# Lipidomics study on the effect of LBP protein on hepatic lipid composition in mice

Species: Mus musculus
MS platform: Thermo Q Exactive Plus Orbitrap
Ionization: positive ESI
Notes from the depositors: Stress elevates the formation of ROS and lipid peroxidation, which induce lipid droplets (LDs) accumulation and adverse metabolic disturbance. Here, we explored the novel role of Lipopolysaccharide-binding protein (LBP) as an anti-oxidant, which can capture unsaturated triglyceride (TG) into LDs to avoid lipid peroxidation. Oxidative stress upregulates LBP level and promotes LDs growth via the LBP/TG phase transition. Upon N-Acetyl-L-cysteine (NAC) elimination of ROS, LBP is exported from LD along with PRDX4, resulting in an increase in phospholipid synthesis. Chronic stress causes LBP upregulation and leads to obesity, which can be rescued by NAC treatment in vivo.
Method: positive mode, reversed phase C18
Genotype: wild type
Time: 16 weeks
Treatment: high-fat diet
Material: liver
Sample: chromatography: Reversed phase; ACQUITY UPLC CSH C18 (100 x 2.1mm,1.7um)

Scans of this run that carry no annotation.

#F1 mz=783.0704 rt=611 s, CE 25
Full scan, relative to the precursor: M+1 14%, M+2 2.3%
86.0973:27 95.0863:3 146.9823:100 184.0741:4 467.2553:5 577.5210:38 599.5029:93 600.5065:3 723.4957:61 724.4998:3

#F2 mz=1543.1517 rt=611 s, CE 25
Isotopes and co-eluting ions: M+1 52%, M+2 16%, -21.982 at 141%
86.0973:17 146.9824:41 198.0898:5 577.5213:16 599.5032:51 600.5068:9 723.4962:46 724.4996:8 782.5694:100 783.5732:20

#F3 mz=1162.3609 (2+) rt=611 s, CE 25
86.0974:11 146.9824:29 577.5214:12 599.5036:41 600.5074:7 723.4965:43 724.5004:8 782.5696:100 783.5731:20 1542.1528:5

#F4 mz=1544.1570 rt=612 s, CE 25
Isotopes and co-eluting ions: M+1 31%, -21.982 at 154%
86.0973:29 146.9823:72 577.5212:18 599.5034:57 600.5067:46 723.4963:49 724.4995:44 782.5697:95 783.5731:100 784.5757:18

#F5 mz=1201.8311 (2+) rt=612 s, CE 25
86.0974:27 146.9823:45 184.0741:36 504.3468:36 577.5213:22 599.5034:46 723.4977:45 782.5700:100 783.5734:32 1620.0852:24

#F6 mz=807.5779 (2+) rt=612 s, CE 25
86.0974:28 146.9824:73 184.0742:35 577.5209:21 599.5039:66 649.5193:100 723.4969:56 773.5123:58 782.5701:97 832.5865:87

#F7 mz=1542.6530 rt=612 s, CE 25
86.0973:14 86.9496:3 146.9824:32 198.0898:4 577.5215:15 599.5034:48 723.4963:44 774.6036:3 782.5695:100 783.5728:2

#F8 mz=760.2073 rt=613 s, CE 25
86.0975:2 184.0742:100 283.9520:2 443.1585:2 568.3174:2 726.8109:3

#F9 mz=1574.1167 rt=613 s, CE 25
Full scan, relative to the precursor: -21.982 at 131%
86.0974:9 146.9824:8 184.0742:100 185.0777:17 186.0786:6 599.5040:9 723.4969:9 761.5923:6 782.5702:20 812.6123:5

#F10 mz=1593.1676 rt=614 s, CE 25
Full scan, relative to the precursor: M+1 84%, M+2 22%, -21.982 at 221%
86.0974:40 146.9825:71 599.5040:53 649.5197:88 723.4966:46 773.5129:51 782.5703:100 783.5740:28 832.5864:94 833.5896:29

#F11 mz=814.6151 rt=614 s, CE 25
86.0974:6 120.9669:19 164.0091:33 184.0742:74 185.0777:31 186.0786:30 187.0820:6 651.5383:18 673.5199:100 771.4971:36

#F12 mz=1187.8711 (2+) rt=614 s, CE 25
86.0974:20 146.9824:40 577.5215:12 599.5038:41 649.5191:34 723.4965:43 773.5119:27 782.5697:100 783.5730:22 832.5867:47

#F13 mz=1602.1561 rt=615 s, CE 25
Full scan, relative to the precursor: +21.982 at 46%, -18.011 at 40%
86.0974:7 146.9824:6 184.0742:100 599.5007:2 649.5198:4 650.5206:3 782.5690:4 809.5938:3 810.6038:24 832.5831:4

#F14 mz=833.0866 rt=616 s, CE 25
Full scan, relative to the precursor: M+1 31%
85.9433:1 86.0974:16 146.9825:34 341.3062:6 469.2709:1 489.2400:3 627.5376:8 649.5191:100 650.5212:2 773.5121:43

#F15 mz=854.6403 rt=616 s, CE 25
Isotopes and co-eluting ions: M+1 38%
86.0975:7 146.9822:3 184.0743:100 341.3045:2 391.1632:5 504.3454:7 526.3316:3 580.5421:3 649.5240:3 810.6020:14

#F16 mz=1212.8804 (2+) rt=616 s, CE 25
86.0974:22 146.9825:30 599.5042:22 649.5197:74 650.5207:14 723.4962:25 773.5129:53 782.5721:51 832.5859:100 833.5882:26

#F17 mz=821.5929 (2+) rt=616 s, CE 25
86.0974:29 146.9824:59 184.0742:100 649.5186:55 650.5237:29 773.5144:33 808.5892:33 809.5908:34 832.5854:46 833.5881:30

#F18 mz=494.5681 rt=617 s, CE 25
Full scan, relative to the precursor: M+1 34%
494.3983:1 494.4318:1 494.5680:100 494.7033:1 494.7372:1

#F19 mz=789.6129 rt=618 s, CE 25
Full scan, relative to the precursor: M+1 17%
86.0975:5 87.1008:2 125.0008:3 184.0742:100 185.0777:34 186.0787:25 187.0823:2 604.5370:1 648.5118:1 789.6186:9

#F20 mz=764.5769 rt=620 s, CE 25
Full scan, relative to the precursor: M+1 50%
102.1286:100 184.0739:5 185.0768:2 186.0789:2 579.5366:2 623.5065:3

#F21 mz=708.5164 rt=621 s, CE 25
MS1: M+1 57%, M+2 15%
125.1595:3 199.8579:3 229.2231:5 310.0249:4 439.2036:7 495.2679:74 551.3313:100 607.3939:99 663.3331:5 663.4559:75

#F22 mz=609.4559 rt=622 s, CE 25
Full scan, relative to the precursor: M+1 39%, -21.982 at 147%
341.2134:100 341.2597:5 497.2720:6 541.4082:3 609.4548:75

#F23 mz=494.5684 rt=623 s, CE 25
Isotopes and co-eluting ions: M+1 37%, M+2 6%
494.3945:1 494.5680:100 494.7045:1 494.7366:1

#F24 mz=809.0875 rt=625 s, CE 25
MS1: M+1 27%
81.0708:2 86.0973:24 95.0864:2 109.1020:2 146.9823:82 465.2393:5 603.5371:30 625.5189:100 626.5213:2 749.5117:60

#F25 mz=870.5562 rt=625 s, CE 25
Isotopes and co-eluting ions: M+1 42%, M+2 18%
86.0974:23 184.0744:11 502.3309:53 506.3627:44 586.2830:38 590.3163:11 603.5366:28 765.4769:20 824.5508:56 870.5568:100

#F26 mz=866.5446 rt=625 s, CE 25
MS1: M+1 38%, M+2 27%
86.0974:14 146.9825:36 502.3306:4 506.3610:4 603.5380:16 625.5194:54 681.5825:4 749.5127:45 808.5857:100 809.5856:5

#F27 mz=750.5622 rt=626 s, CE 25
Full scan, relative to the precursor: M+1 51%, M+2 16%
88.1130:100 387.2909:3

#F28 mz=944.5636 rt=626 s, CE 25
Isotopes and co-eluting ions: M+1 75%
86.0974:14 146.9824:38 314.0349:5 603.5362:15 625.5196:59 626.5176:2 660.2236:3 749.5126:48 808.5859:100 809.5905:3

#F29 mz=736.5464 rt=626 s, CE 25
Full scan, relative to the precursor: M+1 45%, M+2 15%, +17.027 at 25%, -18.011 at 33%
184.0741:100 185.0772:23 338.2692:13 371.0058:13 489.7422:13 495.2692:68 551.3311:80 607.3944:97 643.7728:18 663.4574:67

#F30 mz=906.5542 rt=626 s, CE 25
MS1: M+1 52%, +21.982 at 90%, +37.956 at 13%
86.0974:22 146.9824:49 184.0741:32 603.5354:33 604.5432:9 605.5520:11 606.5571:17 625.5189:76 749.5130:58 808.5856:100

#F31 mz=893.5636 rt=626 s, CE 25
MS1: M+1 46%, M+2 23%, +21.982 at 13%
86.0974:15 146.9824:35 162.9561:6 603.5364:15 625.5195:59 626.5213:5 749.5123:44 766.4890:7 808.5858:100 825.5645:9

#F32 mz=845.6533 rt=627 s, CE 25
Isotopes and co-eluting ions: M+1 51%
86.0973:3 125.0006:1 184.0742:100 185.0777:3 502.3264:2 503.3330:1 786.4536:1 786.6048:16 787.6085:4

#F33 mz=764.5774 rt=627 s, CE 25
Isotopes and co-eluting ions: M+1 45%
102.1286:100 103.1319:14

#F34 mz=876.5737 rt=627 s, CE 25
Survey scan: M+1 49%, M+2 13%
86.0974:12 146.9825:38 465.2411:2 502.3315:3 506.3651:1 577.5211:3 603.5375:19 625.5195:65 749.5125:54 808.5857:100

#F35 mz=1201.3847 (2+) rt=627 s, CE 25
86.0974:12 146.9825:25 603.5377:12 625.5198:49 626.5219:9 749.5127:43 750.5156:9 808.5860:100 809.5895:20 1594.1896:6

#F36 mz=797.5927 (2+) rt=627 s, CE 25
86.0972:11 146.9825:16 184.0743:100 502.3315:23 603.5360:9 625.5209:22 628.5415:18 749.5148:20 786.6019:17 808.5856:39

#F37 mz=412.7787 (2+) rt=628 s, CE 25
86.0974:10 163.0155:3 319.1954:57 337.2060:59 360.2206:3 379.2546:4 447.2874:6 502.3303:6 506.3625:100 758.0950:3

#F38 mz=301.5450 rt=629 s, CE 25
106.0962:85 111.0817:85 144.0143:82 164.9213:100

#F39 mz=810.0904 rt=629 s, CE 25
86.0974:24 87.1006:3 146.9824:83 147.9857:5 603.5372:5 604.5406:28 625.5197:17 626.5225:100 749.5123:7 750.5154:64

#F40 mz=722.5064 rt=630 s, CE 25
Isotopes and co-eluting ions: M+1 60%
86.0291:31 110.9344:28 418.3218:25 464.7896:24 495.2666:48 526.6959:28 551.3271:100 607.3937:76 663.4527:96 686.2353:29

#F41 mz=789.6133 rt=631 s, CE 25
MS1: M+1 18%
86.0973:5 87.1005:1 104.1078:1 125.0006:3 184.0743:100 185.0777:33 186.0786:25 187.0816:3 789.6208:8

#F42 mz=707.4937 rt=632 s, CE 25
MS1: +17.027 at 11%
187.0859:60 229.2253:100 336.7913:67 395.1760:67 435.2117:74 495.2716:65 667.3986:89

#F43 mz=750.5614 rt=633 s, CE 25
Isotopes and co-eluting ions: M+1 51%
88.1130:100 184.0757:1

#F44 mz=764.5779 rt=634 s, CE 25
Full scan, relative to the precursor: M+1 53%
102.1286:100 623.5069:1

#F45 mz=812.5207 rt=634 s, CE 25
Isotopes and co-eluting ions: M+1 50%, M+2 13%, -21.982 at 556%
167.9804:7 184.0742:34 185.9911:3 349.2129:4 463.2243:7 508.2800:3 528.2485:7 627.5378:3 769.4779:3 812.5192:100

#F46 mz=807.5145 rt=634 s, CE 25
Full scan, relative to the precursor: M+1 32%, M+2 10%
179.9832:66 184.0741:50 343.1955:64 344.1996:47 477.2290:12 478.2327:14 480.1945:9 666.4894:10 764.4697:91 807.5145:100

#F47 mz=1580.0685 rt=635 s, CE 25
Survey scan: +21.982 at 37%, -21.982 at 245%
90.2774:3 167.9805:3 184.0742:7 463.2265:2 528.2490:4 627.5339:2 649.5213:3 790.5406:2 812.5208:100 813.5170:2

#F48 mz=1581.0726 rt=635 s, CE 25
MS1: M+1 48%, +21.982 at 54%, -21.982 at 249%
90.2773:3 164.0091:2 167.9805:3 184.0743:3 463.2241:3 528.2479:4 649.5208:4 790.5388:4 812.5202:100 813.5238:27

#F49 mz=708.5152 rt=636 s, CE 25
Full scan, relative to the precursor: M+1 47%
77.0426:2 140.0555:1 151.8554:2 439.2028:9 495.2682:76 495.3517:3 551.3304:100 607.3940:98 663.4570:71

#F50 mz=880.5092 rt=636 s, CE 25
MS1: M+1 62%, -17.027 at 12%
167.9804:3 463.2229:5 528.2482:4 577.5209:4 578.5252:7 579.5319:7 580.5347:7 605.5480:4 606.5541:7 812.5199:100

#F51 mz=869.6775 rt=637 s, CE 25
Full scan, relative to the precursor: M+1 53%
95.0859:3 102.1286:100 184.0745:6 203.1804:4 341.3055:25 343.1956:3 359.1675:12 360.1705:10 627.5372:97 763.4602:5

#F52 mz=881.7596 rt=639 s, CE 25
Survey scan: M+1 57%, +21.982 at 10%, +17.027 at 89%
97.9708:3 528.2510:3 577.5227:6 580.5405:3 599.5016:10 603.5336:3 625.5197:4 812.5240:3 813.5244:100 881.7586:88

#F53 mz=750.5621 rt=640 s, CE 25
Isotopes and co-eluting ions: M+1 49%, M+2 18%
88.1130:100 184.0744:9 185.0779:3

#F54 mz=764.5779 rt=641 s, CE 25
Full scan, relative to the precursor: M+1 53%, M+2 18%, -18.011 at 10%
102.1286:100 330.0811:2 623.5082:2

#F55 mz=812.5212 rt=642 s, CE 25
86.0974:5 125.0005:2 184.0741:100

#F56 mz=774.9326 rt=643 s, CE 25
86.0973:4 125.0006:2 184.0742:100 352.0627:5 774.9314:5

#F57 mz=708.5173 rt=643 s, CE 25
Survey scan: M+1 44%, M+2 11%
110.9345:2 173.9829:2 439.2044:8 495.1909:5 495.2681:75 551.3310:100 607.2863:5 607.3942:90 640.4980:3 663.4565:65

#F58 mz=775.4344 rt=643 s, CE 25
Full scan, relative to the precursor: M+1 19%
86.0974:5 125.0011:3 132.9880:1 184.0742:100 185.0775:5 352.0628:11 651.5352:2 775.4296:3

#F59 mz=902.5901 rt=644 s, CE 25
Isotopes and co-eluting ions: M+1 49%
86.0972:16 146.9825:39 352.0619:5 601.5218:4 602.5245:6 603.5384:21 629.5516:16 651.5347:81 775.5265:54 834.6016:100

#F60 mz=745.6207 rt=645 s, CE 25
81.0708:5 83.0865:2 85.1021:2 95.0864:5 97.1021:2 109.1021:3 123.1175:3 184.0742:29 603.5375:6 604.5405:100

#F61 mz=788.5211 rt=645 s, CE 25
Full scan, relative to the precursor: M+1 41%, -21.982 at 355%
167.9807:7 184.0742:36 185.0777:7 185.9910:3 329.2433:2 439.2249:7 504.2491:7 508.2795:2 745.4814:3 788.5200:100

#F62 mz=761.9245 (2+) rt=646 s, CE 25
84.6555:3 132.9882:3 184.0742:100 185.0777:15 352.0630:44 752.9189:8 761.9244:81 968.7012:3 1171.7858:51 1500.8549:5

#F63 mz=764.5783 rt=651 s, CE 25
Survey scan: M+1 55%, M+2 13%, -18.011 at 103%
102.1286:100 184.0741:4 326.1033:1 361.6921:1 499.0949:1 623.5038:2

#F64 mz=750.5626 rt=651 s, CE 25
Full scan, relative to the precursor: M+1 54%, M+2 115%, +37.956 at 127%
88.1130:100 112.9341:1 168.0295:2 184.0734:3 230.0564:2 250.7579:1 412.0518:2 614.6789:2 750.5667:4

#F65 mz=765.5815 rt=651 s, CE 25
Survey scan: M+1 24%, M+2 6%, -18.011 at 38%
102.1286:100 103.1320:14 184.0740:3 350.2444:2 608.0633:3

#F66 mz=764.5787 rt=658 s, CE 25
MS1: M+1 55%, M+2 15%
102.1286:100 550.4961:1 623.5056:3

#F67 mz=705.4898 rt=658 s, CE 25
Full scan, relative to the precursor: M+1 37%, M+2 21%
144.8878:47 402.3867:52 592.8954:45 705.4977:100

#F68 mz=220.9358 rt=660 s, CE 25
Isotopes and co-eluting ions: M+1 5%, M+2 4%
90.9776:100 93.0704:2 121.1020:3 133.1024:2 147.1177:3 161.1329:3 175.1120:2 203.1077:3 203.1435:2 203.1795:3

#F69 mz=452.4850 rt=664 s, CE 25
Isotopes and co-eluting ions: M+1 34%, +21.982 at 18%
89.0605:3 90.9774:1 133.0868:3 239.1503:4 339.7684:1 452.4842:100

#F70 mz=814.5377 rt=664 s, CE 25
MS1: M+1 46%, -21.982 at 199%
167.9805:5 184.0742:38 185.0781:7 185.9912:4 351.2281:3 465.2395:8 467.3757:5 530.2631:8 771.4989:3 814.5351:100

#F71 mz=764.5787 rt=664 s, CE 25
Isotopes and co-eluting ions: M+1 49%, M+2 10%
102.1286:100 115.0620:1 117.9474:1 184.0743:3 230.1259:2 263.7789:1 421.2014:1 623.5028:2 671.0076:1

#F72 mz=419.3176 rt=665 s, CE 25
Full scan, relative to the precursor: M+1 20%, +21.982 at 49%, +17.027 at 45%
85.1020:48 90.9778:38 149.0242:100 168.0329:15 220.9364:23 282.9066:31 311.9931:10 350.8933:18 401.0777:11

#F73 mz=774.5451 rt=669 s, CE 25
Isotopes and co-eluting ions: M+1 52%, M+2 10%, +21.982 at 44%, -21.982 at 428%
120.9669:32 164.0089:54 184.0741:25 307.3000:13 314.3065:8 463.2238:22 633.5243:54 651.5352:9 731.5020:100 774.5425:71

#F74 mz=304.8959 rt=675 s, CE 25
80.9490:4 90.9776:100 146.1411:3 168.9885:4 194.8800:3 236.9090:9

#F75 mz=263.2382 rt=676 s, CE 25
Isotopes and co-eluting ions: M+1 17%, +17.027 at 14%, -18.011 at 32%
81.0708:27 95.0864:27 109.1018:20 121.1022:17 123.1177:13 133.1021:14 147.1183:13 161.1335:14 245.2275:63 263.2372:100

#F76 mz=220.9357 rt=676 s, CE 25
81.0708:2 90.9776:100 119.0864:2 161.0978:3 178.9765:2 193.1224:2 196.9312:2 203.1083:3 203.1441:3 203.1791:2

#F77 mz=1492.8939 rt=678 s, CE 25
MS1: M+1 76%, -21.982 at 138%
982.7215:5 1185.8016:100 1448.8884:2 1492.8918:5

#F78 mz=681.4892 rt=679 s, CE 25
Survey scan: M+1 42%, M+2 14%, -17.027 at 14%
110.9307:49 117.0030:46 204.0456:50 223.8556:48 343.2101:49 580.2755:62 681.4847:100

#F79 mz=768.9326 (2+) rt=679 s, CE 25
132.9884:4 230.1274:5 341.3078:16 352.0629:55 627.5385:52 759.9215:16 768.9313:100 982.7108:5 1185.8024:70 1514.8611:6

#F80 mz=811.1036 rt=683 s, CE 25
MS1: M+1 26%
86.0974:27 90.0640:3 95.0866:3 146.9825:99 184.0743:8 265.2534:2 467.2554:6 605.5534:39 627.5352:100 751.5280:71

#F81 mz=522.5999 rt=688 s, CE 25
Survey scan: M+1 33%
522.4112:1 522.5991:100 522.7473:1 522.7823:1

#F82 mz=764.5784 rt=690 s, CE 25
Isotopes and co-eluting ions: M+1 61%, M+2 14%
102.1286:100 184.0736:9 288.9227:5 305.2035:3 362.1407:4 605.9858:4 623.4999:4

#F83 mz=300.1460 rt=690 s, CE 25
89.0605:3 95.0864:2 97.1018:1 125.1330:1 133.0861:2 300.1456:100

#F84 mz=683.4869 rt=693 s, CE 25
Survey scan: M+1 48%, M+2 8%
79.9438:2 90.9771:2 287.0868:2 359.2589:2 615.3822:2 615.4985:100 642.4176:2

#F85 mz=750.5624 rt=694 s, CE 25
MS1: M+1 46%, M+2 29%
88.1130:100 99.8540:3 110.8470:3 158.9069:4 230.7548:5 406.4140:4 750.5665:6

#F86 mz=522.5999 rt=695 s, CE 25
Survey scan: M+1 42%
130.6437:1 522.5991:100

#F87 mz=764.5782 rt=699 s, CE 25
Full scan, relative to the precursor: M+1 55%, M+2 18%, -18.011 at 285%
102.1287:100 184.0743:3 621.9828:2 631.1097:2

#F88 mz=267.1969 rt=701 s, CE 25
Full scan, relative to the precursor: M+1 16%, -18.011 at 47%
81.0707:24 95.0864:22 109.1021:13 123.0810:13 133.1020:13 203.1801:14 221.1910:19 239.2026:18 249.1863:85 267.1957:100

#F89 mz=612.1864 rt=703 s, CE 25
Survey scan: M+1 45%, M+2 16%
91.0585:21 167.0565:13 239.0960:34 285.0116:16 287.0095:16 299.0636:20 301.0597:23 355.0708:57 356.0728:46 357.0698:100

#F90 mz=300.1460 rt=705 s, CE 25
89.0605:2 95.0864:2 110.8923:1 117.9831:1 246.2314:2 300.1455:100

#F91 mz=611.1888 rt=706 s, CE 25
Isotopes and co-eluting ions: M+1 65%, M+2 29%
91.0582:16 167.0563:15 239.0963:28 240.0968:19 285.0120:17 299.0632:22 300.0642:19 313.2750:15 355.0711:64 356.0716:100

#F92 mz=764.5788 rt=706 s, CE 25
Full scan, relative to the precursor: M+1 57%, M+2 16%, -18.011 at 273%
98.2606:2 102.1286:100 117.3991:2 155.5825:2 171.9079:2 206.9795:2 214.3271:2 301.5518:6 401.4981:2

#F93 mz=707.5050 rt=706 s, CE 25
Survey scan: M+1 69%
79.0045:63 392.0991:94 400.8034:76 526.9537:72 707.4953:100

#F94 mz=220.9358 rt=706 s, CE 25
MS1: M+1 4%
90.9776:100 93.0712:2 95.0863:3 161.0976:2 161.1323:2 175.1135:2 178.9751:2 203.1073:3 203.1810:4 206.1648:2

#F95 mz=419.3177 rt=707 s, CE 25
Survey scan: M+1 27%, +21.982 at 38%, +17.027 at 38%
85.1022:48 90.9775:42 149.0240:100 167.0344:14 220.9371:18 247.8050:12 282.9074:30 287.8531:14 350.8950:20

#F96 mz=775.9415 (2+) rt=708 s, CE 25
132.9883:3 184.0748:6 301.5445:18 352.0628:55 693.4789:3 766.9344:8 775.9390:100 996.7514:4 1199.8142:70 1528.8741:4

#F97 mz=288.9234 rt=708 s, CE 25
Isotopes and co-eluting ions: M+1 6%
90.9776:100 144.8976:1 220.9355:48 288.9243:3

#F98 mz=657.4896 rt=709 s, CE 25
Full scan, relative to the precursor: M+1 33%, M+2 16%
75.9521:72 87.0668:73 110.9298:70 321.8461:70 332.6721:84 657.4823:100

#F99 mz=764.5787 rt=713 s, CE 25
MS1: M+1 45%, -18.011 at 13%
75.4118:2 87.6515:3 98.2466:2 98.2669:3 102.1286:100 148.7057:2 168.0446:3 623.5024:4

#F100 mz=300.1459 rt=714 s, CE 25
75.0343:2 89.0606:2 110.1057:1 121.1021:1 124.9811:1 133.0868:2 168.0490:1 229.9578:2 300.1456:100
